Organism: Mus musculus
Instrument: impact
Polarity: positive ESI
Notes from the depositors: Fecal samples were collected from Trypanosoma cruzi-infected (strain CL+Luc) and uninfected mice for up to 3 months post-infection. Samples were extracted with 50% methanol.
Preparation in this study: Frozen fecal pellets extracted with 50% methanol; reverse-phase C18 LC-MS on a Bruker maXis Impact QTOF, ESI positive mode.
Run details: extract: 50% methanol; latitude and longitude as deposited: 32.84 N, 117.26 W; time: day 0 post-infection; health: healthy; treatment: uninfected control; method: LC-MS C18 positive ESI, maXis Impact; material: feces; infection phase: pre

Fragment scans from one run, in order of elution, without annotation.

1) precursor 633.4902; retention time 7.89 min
{337.238, 999}
{131.075, 266}
{338.243, 214}
{631.455, 183}
{115.078, 128}
{319.227, 126}
{598.894, 119}
{353.231, 113}
{598.394, 112}
{175.135, 98}
{103.080, 93}
{631.410, 85}
{117.093, 67}
{630.417, 56}
{339.248, 50}

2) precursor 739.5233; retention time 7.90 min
{263.142, 999}
{459.360, 975}
{86.101, 753}
{120.085, 601}
{116.075, 537}
{737.488, 332}
{460.362, 287}
{233.169, 276}
{737.989, 237}
{346.277, 220}
{364.287, 190}
{261.162, 175}
{264.144, 171}
{477.370, 141}
{624.437, 95}
{117.095, 70}
{87.105, 61}
{461.363, 53}
{121.089, 53}
{478.369, 52}
{365.291, 52}
{431.364, 45}
{347.278, 45}
{336.293, 43}

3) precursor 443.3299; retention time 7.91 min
{151.079, 999}
{191.110, 475}
{205.125, 358}
{152.084, 102}
{177.097, 100}
{192.112, 70}
{95.091, 57}
{165.098, 57}
{206.130, 53}
{135.121, 51}
{190.092, 51}
{109.105, 50}
{443.335, 49}
{159.119, 46}
{121.105, 45}
{203.112, 45}
{149.135, 43}

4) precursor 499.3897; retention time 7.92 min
{497.358, 999}
{497.323, 780}
{347.170, 519}
{347.257, 322}
{331.121, 314}
{227.060, 293}
{469.365, 203}
{483.351, 201}
{330.109, 192}

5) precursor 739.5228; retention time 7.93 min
{737.487, 999}
{737.988, 822}
{263.142, 470}
{459.361, 398}
{86.102, 285}
{120.085, 269}
{116.075, 225}
{460.361, 147}
{233.171, 113}
{261.163, 79}
{346.276, 74}
{117.094, 73}
{264.145, 72}
{477.369, 72}
{364.287, 64}
{175.136, 53}

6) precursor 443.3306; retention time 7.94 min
{151.079, 999}
{165.095, 479}
{191.109, 293}
{205.125, 220}
{190.087, 188}
{152.082, 184}
{135.120, 115}
{177.092, 111}
{163.080, 91}
{95.089, 77}
{109.105, 74}
{147.122, 73}
{440.286, 70}
{166.102, 66}
{119.092, 66}
{123.122, 62}
{192.113, 62}
{179.112, 57}
{107.088, 57}
{217.128, 57}
{206.131, 54}
{149.133, 53}
{121.106, 48}
{199.151, 47}
{255.212, 47}
{203.111, 47}
{173.134, 45}
{187.148, 43}

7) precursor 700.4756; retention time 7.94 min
{117.096, 999}
{175.137, 646}
{108.090, 507}
{233.179, 269}
{157.126, 267}
{99.084, 225}
{103.042, 212}
{133.090, 208}
{87.047, 185}
{671.456, 156}
{115.080, 155}
{391.199, 142}
{671.955, 142}
{131.075, 135}
{623.366, 131}
{186.126, 124}
{297.154, 124}
{698.441, 121}
{565.328, 117}
{664.443, 113}
{137.111, 100}
{331.208, 100}
{166.131, 98}
{389.250, 87}
{507.282, 87}
{147.068, 84}
{279.232, 84}

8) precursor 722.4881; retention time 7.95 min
{117.095, 999}
{175.137, 362}
{87.049, 352}
{108.090, 326}
{99.084, 294}
{233.179, 262}
{331.215, 222}
{115.081, 213}
{447.298, 208}
{186.128, 172}
{157.107, 160}
{693.965, 157}
{255.164, 154}
{720.495, 148}
{697.435, 144}
{177.118, 143}
{103.041, 136}
{493.258, 135}
{313.198, 131}
{523.310, 130}
{667.393, 126}
{609.344, 125}
{371.248, 114}
{349.188, 106}
{377.179, 105}
{133.089, 101}
{465.270, 99}
{284.163, 93}

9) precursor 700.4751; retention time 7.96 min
{117.095, 999}
{175.136, 831}
{103.042, 381}
{108.090, 367}
{671.445, 363}
{233.180, 325}
{313.204, 280}
{87.049, 268}
{157.126, 264}
{671.945, 261}
{133.090, 250}
{333.153, 211}
{565.319, 211}
{115.081, 199}
{184.076, 192}
{89.065, 190}
{99.085, 164}
{389.255, 163}
{447.283, 162}
{681.402, 157}
{118.098, 141}
{291.219, 136}
{81.035, 133}
{653.407, 131}
{391.201, 128}
{682.409, 121}
{363.211, 119}
{306.282, 118}

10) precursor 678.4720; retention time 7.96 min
{117.095, 999}
{175.135, 870}
{108.090, 836}
{87.049, 678}
{157.127, 493}
{99.083, 465}
{115.080, 454}
{233.178, 436}
{137.109, 384}
{649.939, 349}
{157.108, 272}
{675.434, 266}
{103.044, 242}
{676.441, 223}
{649.432, 179}
{186.129, 175}
{166.133, 146}
{621.414, 141}
{405.210, 140}
{133.090, 126}
{79.073, 125}
{89.064, 125}
{293.227, 123}
{121.091, 120}
{217.123, 120}
{389.253, 119}
{447.299, 118}
{675.388, 118}

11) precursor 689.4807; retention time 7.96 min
{117.095, 999}
{175.137, 893}
{391.194, 766}
{681.407, 721}
{449.234, 679}
{623.358, 591}
{103.043, 589}
{333.159, 569}
{157.125, 525}
{686.926, 513}
{565.320, 492}
{115.080, 472}
{99.084, 466}
{507.282, 460}
{689.473, 444}
{233.178, 428}
{282.281, 416}
{87.049, 402}
{686.416, 396}
{158.077, 382}
{133.090, 372}
{687.427, 364}
{389.255, 356}
{682.410, 338}
{186.127, 245}
{166.131, 235}
{624.361, 229}
{293.161, 189}

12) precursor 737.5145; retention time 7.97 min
{459.360, 999}
{263.142, 764}
{116.075, 544}
{120.084, 511}
{175.136, 482}
{117.095, 468}
{86.102, 451}
{233.173, 447}
{99.085, 221}
{108.092, 221}
{460.371, 198}
{477.366, 198}
{157.107, 197}
{733.964, 175}
{735.486, 166}
{87.048, 166}
{346.278, 166}
{697.435, 147}
{734.964, 144}
{349.188, 138}
{505.345, 138}
{639.396, 131}
{734.448, 129}
{364.287, 114}
{186.127, 113}
{177.115, 109}
{261.163, 107}
{291.224, 101}

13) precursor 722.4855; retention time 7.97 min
{117.095, 999}
{175.136, 315}
{115.079, 248}
{233.176, 198}
{87.047, 192}
{693.475, 166}
{103.044, 165}
{371.244, 164}
{667.406, 158}
{693.964, 146}
{186.127, 145}
{157.126, 143}
{133.090, 133}
{609.356, 129}
{697.423, 129}
{99.084, 124}
{389.258, 121}
{191.102, 116}
{157.109, 109}
{505.335, 106}
{465.277, 103}
{189.129, 97}
{327.206, 96}
{639.396, 95}
{309.233, 92}
{581.355, 92}
{435.216, 88}
{377.181, 86}

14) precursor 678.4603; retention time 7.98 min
{117.095, 999}
{175.137, 730}
{103.043, 384}
{649.436, 365}
{87.050, 310}
{137.111, 307}
{108.091, 291}
{649.934, 287}
{157.125, 276}
{637.387, 264}
{99.085, 262}
{389.253, 245}
{233.177, 237}
{115.080, 219}
{186.128, 208}
{521.295, 205}
{313.204, 159}
{463.254, 140}
{505.338, 132}
{447.310, 126}
{207.125, 114}
{59.055, 110}
{405.219, 105}
{650.438, 100}
{165.087, 98}
{291.215, 97}
{309.228, 93}
{551.342, 93}

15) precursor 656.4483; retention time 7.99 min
{117.095, 999}
{175.136, 937}
{108.090, 746}
{157.127, 686}
{627.418, 537}
{87.049, 516}
{103.044, 409}
{137.112, 374}
{115.080, 349}
{233.178, 318}
{99.084, 306}
{447.295, 305}
{653.409, 266}
{361.188, 256}
{627.923, 226}
{477.273, 223}
{419.221, 213}
{651.392, 207}
{596.392, 191}
{371.243, 180}
{89.066, 171}
{331.217, 165}
{594.349, 164}
{79.069, 155}
{279.234, 151}
{593.348, 145}
{654.411, 141}
{131.075, 138}

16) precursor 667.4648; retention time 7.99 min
{665.495, 999}
{117.095, 453}
{463.254, 356}
{637.382, 338}
{405.210, 317}
{175.136, 315}
{521.291, 306}
{664.416, 301}
{103.043, 261}
{87.049, 260}
{233.179, 229}
{665.417, 220}
{579.338, 212}
{157.107, 165}
{99.085, 152}
{664.489, 135}
{191.094, 134}
{406.214, 127}
{638.373, 125}
{347.171, 115}
{157.127, 108}
{663.917, 106}
{163.103, 105}
{580.338, 97}
{664.921, 92}
{389.250, 86}
{133.095, 83}
{665.086, 80}

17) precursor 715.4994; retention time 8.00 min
{117.096, 999}
{175.137, 878}
{306.278, 701}
{133.089, 502}
{115.079, 489}
{678.441, 393}
{108.091, 380}
{157.126, 376}
{233.178, 368}
{308.300, 343}
{711.945, 333}
{87.050, 319}
{447.299, 315}
{389.257, 304}
{479.285, 290}
{157.107, 278}
{421.244, 278}
{131.074, 267}
{307.287, 263}
{711.459, 257}
{712.447, 253}
{713.460, 251}
{99.084, 247}
{226.038, 237}
{653.408, 234}
{305.163, 224}
{679.454, 216}
{327.205, 212}

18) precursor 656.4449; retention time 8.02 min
{117.096, 999}
{87.049, 529}
{175.135, 419}
{157.127, 380}
{108.091, 338}
{627.419, 316}
{103.045, 298}
{313.204, 255}
{99.085, 237}
{651.395, 237}
{535.307, 232}
{331.211, 225}
{157.106, 215}
{186.127, 207}
{233.178, 204}
{627.922, 201}
{115.080, 196}
{389.259, 194}
{137.112, 171}
{371.243, 164}
{593.359, 150}
{419.221, 147}
{361.188, 145}
{133.090, 139}
{653.403, 139}
{477.274, 136}
{596.067, 120}
{291.220, 113}

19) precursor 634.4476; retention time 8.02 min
{117.095, 999}
{157.125, 743}
{175.137, 657}
{87.050, 597}
{605.406, 478}
{108.091, 469}
{631.454, 422}
{99.086, 417}
{233.179, 406}
{605.909, 378}
{103.043, 347}
{137.112, 337}
{161.085, 300}
{337.237, 298}
{607.371, 287}
{353.234, 277}
{375.198, 213}
{631.391, 196}
{331.209, 176}
{632.446, 171}
{115.079, 170}
{598.896, 160}
{371.247, 155}
{187.112, 152}
{491.277, 152}
{563.370, 147}
{549.328, 142}
{605.869, 142}

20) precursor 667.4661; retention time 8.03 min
{117.095, 999}
{665.490, 976}
{175.137, 892}
{664.422, 828}
{579.336, 689}
{103.044, 545}
{157.127, 507}
{165.090, 500}
{664.912, 481}
{521.292, 449}
{233.179, 413}
{637.385, 402}
{99.085, 391}
{405.210, 391}
{463.264, 385}
{87.050, 368}
{131.075, 361}
{665.394, 285}
{634.406, 276}
{664.472, 265}
{663.912, 242}
{449.273, 235}
{634.902, 203}
{389.255, 195}
{108.089, 190}
{347.165, 184}
{115.077, 182}
{249.135, 167}

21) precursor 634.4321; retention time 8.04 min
{117.096, 999}
{605.408, 773}
{108.090, 682}
{631.459, 662}
{175.135, 534}
{605.913, 530}
{87.048, 431}
{99.085, 431}
{433.235, 421}
{353.230, 372}
{375.201, 360}
{115.080, 330}
{157.125, 328}
{632.459, 326}
{631.417, 285}
{233.178, 269}
{337.242, 235}
{389.244, 229}
{131.077, 225}
{429.281, 208}
{137.112, 192}
{607.369, 190}
{521.338, 188}
{576.715, 186}
{103.043, 176}
{118.099, 170}
{317.159, 168}
{335.222, 154}

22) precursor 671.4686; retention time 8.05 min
{634.413, 999}
{117.095, 654}
{634.910, 586}
{99.087, 523}
{131.074, 434}
{133.086, 342}
{157.108, 334}
{175.136, 321}
{635.407, 321}
{667.917, 276}
{103.080, 266}
{449.276, 258}
{89.062, 250}
{425.313, 237}
{669.425, 226}
{255.157, 223}
{233.177, 221}
{381.329, 221}
{668.451, 218}
{178.123, 213}
{313.197, 208}
{87.046, 205}
{371.250, 202}

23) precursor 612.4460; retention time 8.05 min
{609.341, 999}
{117.095, 926}
{184.076, 737}
{157.126, 734}
{87.049, 699}
{610.347, 661}
{175.135, 511}
{279.238, 495}
{576.391, 428}
{103.041, 418}
{108.090, 380}
{99.085, 377}
{233.175, 354}
{132.104, 329}
{584.395, 313}
{95.090, 275}
{115.078, 249}

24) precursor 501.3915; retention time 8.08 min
{499.345, 999}
{498.364, 291}
{499.288, 263}
{222.064, 109}
{464.297, 80}

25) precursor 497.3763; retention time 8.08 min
{495.317, 999}
{283.177, 526}
{89.064, 477}
{322.352, 355}
{222.061, 313}
{323.353, 303}
{133.090, 282}

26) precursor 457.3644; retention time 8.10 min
{165.094, 999}
{162.026, 127}
{205.127, 79}
{177.095, 70}
{166.098, 52}
{95.092, 49}
{147.120, 46}
{203.111, 44}
{135.119, 41}

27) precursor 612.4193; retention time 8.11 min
{279.236, 999}
{140.072, 623}
{583.402, 502}
{485.364, 451}
{583.895, 421}
{609.343, 416}
{610.339, 414}
{175.137, 353}
{184.077, 266}
{117.094, 255}
{261.221, 233}
{99.086, 223}
{233.179, 204}
{280.236, 204}
{584.402, 193}
{165.092, 181}
{173.140, 164}
{277.224, 156}
{87.049, 152}
{389.211, 148}
{447.257, 145}
{419.263, 142}
{297.249, 130}
{157.106, 127}
{118.098, 122}
{132.106, 118}

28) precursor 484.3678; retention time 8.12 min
{321.278, 999}
{322.282, 227}
{481.367, 128}
{482.372, 53}
{481.325, 45}

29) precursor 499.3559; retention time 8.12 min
{497.361, 999}
{481.330, 523}
{497.281, 391}
{321.277, 281}
{483.344, 254}
{482.331, 196}
{484.348, 117}

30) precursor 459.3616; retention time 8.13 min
{165.095, 999}
{205.126, 160}
{149.100, 121}
{177.094, 114}
{191.110, 108}
{166.098, 105}
{444.361, 65}
{163.115, 62}
{203.111, 61}
{457.352, 52}
{413.341, 51}
{164.086, 50}
{441.338, 43}
